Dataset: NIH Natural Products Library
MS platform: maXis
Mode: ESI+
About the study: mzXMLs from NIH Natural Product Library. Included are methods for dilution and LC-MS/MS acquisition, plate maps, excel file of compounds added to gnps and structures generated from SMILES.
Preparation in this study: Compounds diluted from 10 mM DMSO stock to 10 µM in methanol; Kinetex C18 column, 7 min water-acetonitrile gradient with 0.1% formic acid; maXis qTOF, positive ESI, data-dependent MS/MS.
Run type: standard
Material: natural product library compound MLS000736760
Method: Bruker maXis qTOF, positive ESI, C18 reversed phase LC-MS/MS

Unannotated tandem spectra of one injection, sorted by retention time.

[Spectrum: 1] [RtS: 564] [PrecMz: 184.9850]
96.998 (Intensität 0.42);
97.967 (Intensität 0.37);
98.960 (Intensität 0.76);
101.948 (Intensität 1.00);
102.930 (Intensität 0.35);
114.953 (Intensität 0.30);
115.963 (Intensität 0.45);
116.972 (Intensität 0.78);
117.982 (Intensität 0.33);
118.967 (Intensität 0.52);
126.977 (Intensität 0.62);
128.960 (Intensität 0.49);
130.931 (Intensität 0.48);
134.945 (Intensität 0.59);
134.970 (Intensität 0.68);
144.929 (Intensität 0.35);
148.960 (Intensität 0.49);
149.067 (Intensität 0.44);
156.066 (Intensität 0.36);
164.984 (Intensität 0.29);
169.069 (Intensität 0.44);
170.098 (Intensität 0.41)
END

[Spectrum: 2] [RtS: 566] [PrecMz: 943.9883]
193.102 (Intensität 0.49);
370.793 (Intensität 0.38);
408.004 (Intensität 0.49);
548.737 (Intensität 0.23);
620.484 (Intensität 0.18);
624.795 (Intensität 0.21);
626.253 (Intensität 0.37);
659.246 (Intensität 0.35);
661.696 (Intensität 0.62);
670.032 (Intensität 0.26);
785.086 (Intensität 1.00);
815.705 (Intensität 0.35);
816.638 (Intensität 0.41);
843.913 (Intensität 0.36)
END

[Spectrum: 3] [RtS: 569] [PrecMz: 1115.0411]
115.034 (Intensität 0.04);
148.924 (Intensität 0.07);
150.011 (Intensität 0.05);
152.988 (Intensität 0.07);
176.026 (Intensität 0.05);
177.821 (Intensität 0.06);
178.020 (Intensität 0.06);
192.019 (Intensität 0.08);
194.034 (Intensität 1.00);
195.035 (Intensität 0.10);
196.033 (Intensität 0.19);
198.082 (Intensität 0.06);
204.031 (Intensität 0.06);
225.175 (Intensität 0.05);
296.764 (Intensität 0.20);
643.267 (Intensität 0.06);
727.761 (Intensität 0.04);
817.571 (Intensität 0.06);
904.564 (Intensität 0.06);
958.572 (Intensität 0.07);
963.795 (Intensität 0.07);
987.669 (Intensität 0.05)
END

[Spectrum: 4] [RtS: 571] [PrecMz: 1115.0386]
158.978 (Intensität 0.04);
176.020 (Intensität 0.06);
192.023 (Intensität 0.09);
192.873 (Intensität 0.11);
194.037 (Intensität 1.00);
195.037 (Intensität 0.09);
196.033 (Intensität 0.32);
197.039 (Intensität 0.09);
452.913 (Intensität 0.06);
582.781 (Intensität 0.05);
721.472 (Intensität 0.07);
762.696 (Intensität 0.06);
768.848 (Intensität 0.05);
873.428 (Intensität 0.11);
874.028 (Intensität 0.08);
896.549 (Intensität 0.05);
943.391 (Intensität 0.06);
954.913 (Intensität 0.05);
1041.989 (Intensität 0.05)
END

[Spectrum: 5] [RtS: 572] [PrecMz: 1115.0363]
95.079 (Intensität 0.15);
149.943 (Intensität 0.12);
173.012 (Intensität 0.16);
176.026 (Intensität 0.12);
180.990 (Intensität 0.06);
194.036 (Intensität 1.00);
194.221 (Intensität 0.04);
195.038 (Intensität 0.12);
196.033 (Intensität 0.61);
202.017 (Intensität 0.17);
205.030 (Intensität 0.22);
206.021 (Intensität 0.15);
207.766 (Intensität 0.14);
226.950 (Intensität 0.14);
545.771 (Intensität 0.09);
793.658 (Intensität 0.08);
865.564 (Intensität 0.11);
880.524 (Intensität 0.18);
885.522 (Intensität 0.08);
892.643 (Intensität 0.03);
969.451 (Intensität 0.16)
END

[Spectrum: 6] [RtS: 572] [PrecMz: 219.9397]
112.952 (Intensität 0.88);
113.957 (Intensität 0.88);
115.971 (Intensität 0.94);
128.955 (Intensität 0.51);
131.974 (Intensität 0.88);
150.915 (Intensität 1.00);
160.922 (Intensität 0.65);
172.947 (Intensität 0.51);
174.982 (Intensität 0.73);
196.927 (Intensität 0.61)
END

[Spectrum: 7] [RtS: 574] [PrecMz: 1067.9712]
104.952 (Intensität 0.36);
150.994 (Intensität 0.46);
152.988 (Intensität 0.49);
164.979 (Intensität 0.60);
165.977 (Intensität 0.46);
166.982 (Intensität 0.38);
174.978 (Intensität 1.00);
459.847 (Intensität 0.38);
479.672 (Intensität 0.51);
623.327 (Intensität 0.42);
754.259 (Intensität 0.12);
826.512 (Intensität 0.18);
830.476 (Intensität 0.48);
923.475 (Intensität 0.33);
975.141 (Intensität 0.06);
1001.955 (Intensität 0.41);
1003.884 (Intensität 0.41);
1004.918 (Intensität 0.34);
1067.980 (Intensität 0.39)
END

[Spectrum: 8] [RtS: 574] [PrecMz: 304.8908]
127.911 (Intensität 0.54);
143.857 (Intensität 0.33);
156.887 (Intensität 0.59);
157.968 (Intensität 0.36);
159.852 (Intensität 0.58);
173.864 (Intensität 0.38);
177.865 (Intensität 0.48);
179.870 (Intensität 0.55);
187.855 (Intensität 0.34);
187.932 (Intensität 0.42);
190.871 (Intensität 0.48);
199.870 (Intensität 1.00);
208.907 (Intensität 0.38);
210.867 (Intensität 0.39);
220.874 (Intensität 0.36);
220.924 (Intensität 0.75);
222.869 (Intensität 0.45);
235.911 (Intensität 0.33);
236.872 (Intensität 0.97);
245.883 (Intensität 0.39);
247.888 (Intensität 0.52);
263.894 (Intensität 0.77)
END

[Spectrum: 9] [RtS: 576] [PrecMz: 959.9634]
136.078 (Intensität 0.38);
174.947 (Intensität 0.37);
227.069 (Intensität 1.00);
389.724 (Intensität 0.33);
496.247 (Intensität 0.47);
592.512 (Intensität 0.54);
598.641 (Intensität 0.46);
622.011 (Intensität 0.51);
667.637 (Intensität 0.47);
680.597 (Intensität 0.38);
736.544 (Intensität 0.40);
748.095 (Intensität 0.58);
756.146 (Intensität 0.50);
769.261 (Intensität 0.44);
770.520 (Intensität 0.37);
771.581 (Intensität 0.38);
787.485 (Intensität 0.57);
810.845 (Intensität 0.42);
842.380 (Intensität 0.33);
858.924 (Intensität 0.44);
881.646 (Intensität 0.49);
889.933 (Intensität 0.47)
END

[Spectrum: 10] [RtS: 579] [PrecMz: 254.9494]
160.909 (Intensität 0.37);
165.900 (Intensität 1.00);
165.944 (Intensität 0.26);
168.926 (Intensität 0.49);
170.870 (Intensität 0.31);
177.918 (Intensität 0.47);
182.910 (Intensität 0.26);
183.910 (Intensität 0.27);
186.929 (Intensität 0.32);
187.063 (Intensität 0.10);
190.888 (Intensität 0.49);
198.912 (Intensität 0.14);
205.914 (Intensität 0.25);
212.870 (Intensität 0.45);
213.137 (Intensität 0.32);
213.926 (Intensität 0.38);
216.916 (Intensität 0.45);
248.838 (Intensität 0.43);
251.845 (Intensität 0.36)
END

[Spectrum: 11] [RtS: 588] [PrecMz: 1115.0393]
107.963 (Intensität 0.30);
176.922 (Intensität 0.31);
192.021 (Intensität 0.34);
194.037 (Intensität 1.00);
195.032 (Intensität 0.25);
195.099 (Intensität 0.18);
196.034 (Intensität 0.47);
204.034 (Intensität 0.27);
495.015 (Intensität 0.28);
571.710 (Intensität 0.17);
763.784 (Intensität 0.21);
782.589 (Intensität 0.21);
809.503 (Intensität 0.21);
829.215 (Intensität 0.22);
842.554 (Intensität 0.16);
850.690 (Intensität 0.22);
875.977 (Intensität 0.15);
894.053 (Intensität 0.27);
958.501 (Intensität 0.20);
967.036 (Intensität 0.14);
1014.703 (Intensität 0.15);
1095.066 (Intensität 0.15)
END

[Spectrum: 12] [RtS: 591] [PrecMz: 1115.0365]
116.074 (Intensität 0.17);
127.135 (Intensität 0.17);
140.947 (Intensität 0.08);
150.973 (Intensität 0.14);
192.016 (Intensität 0.14);
194.034 (Intensität 1.00);
195.040 (Intensität 0.27);
196.035 (Intensität 0.30);
197.085 (Intensität 0.23);
208.846 (Intensität 0.08);
536.095 (Intensität 0.13);
747.566 (Intensität 0.16);
748.829 (Intensität 0.11);
785.023 (Intensität 0.13);
798.903 (Intensität 0.12);
808.495 (Intensität 0.13);
818.526 (Intensität 0.22);
830.510 (Intensität 0.18);
844.512 (Intensität 0.12);
910.276 (Intensität 0.06);
927.598 (Intensität 0.13);
1001.463 (Intensität 0.13)
END

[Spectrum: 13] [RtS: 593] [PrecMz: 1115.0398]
129.983 (Intensität 0.15);
147.980 (Intensität 0.18);
176.025 (Intensität 0.22);
193.201 (Intensität 0.23);
193.932 (Intensität 0.09);
193.985 (Intensität 0.19);
194.036 (Intensität 1.00);
195.034 (Intensität 0.40);
196.032 (Intensität 0.39);
204.027 (Intensität 0.14);
225.064 (Intensität 0.07);
823.766 (Intensität 0.14);
839.908 (Intensität 0.09);
846.497 (Intensität 0.14);
866.563 (Intensität 0.14);
914.141 (Intensität 0.12);
918.473 (Intensität 0.21);
919.541 (Intensität 0.14);
929.441 (Intensität 0.16);
956.479 (Intensität 0.16);
973.494 (Intensität 0.16);
975.594 (Intensität 0.18)
END

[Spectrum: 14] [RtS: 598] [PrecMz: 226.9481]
97.967 (Intensität 0.45);
100.929 (Intensität 0.29);
101.968 (Intensität 0.51);
110.951 (Intensität 0.48);
124.077 (Intensität 0.43);
128.953 (Intensität 0.15);
138.131 (Intensität 0.49);
140.971 (Intensität 0.53);
143.084 (Intensität 0.45);
145.063 (Intensität 0.44);
149.900 (Intensität 0.46);
152.904 (Intensität 0.43);
154.041 (Intensität 0.34);
156.975 (Intensität 1.00);
160.964 (Intensität 0.21);
168.926 (Intensität 0.38);
170.015 (Intensität 0.52);
174.986 (Intensität 0.23);
185.923 (Intensität 0.24);
215.047 (Intensität 0.54)
END

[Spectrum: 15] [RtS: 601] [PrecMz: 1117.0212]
134.940 (Intensität 0.33);
194.032 (Intensität 1.00);
195.087 (Intensität 0.24);
196.031 (Intensität 0.79);
198.107 (Intensität 0.20);
202.014 (Intensität 0.23);
222.972 (Intensität 0.03);
253.207 (Intensität 0.03);
637.691 (Intensität 0.22);
662.643 (Intensität 0.24);
852.967 (Intensität 0.21);
869.115 (Intensität 0.33);
975.596 (Intensität 0.08);
1002.920 (Intensität 0.17);
1058.895 (Intensität 0.15);
1060.194 (Intensität 0.03)
END
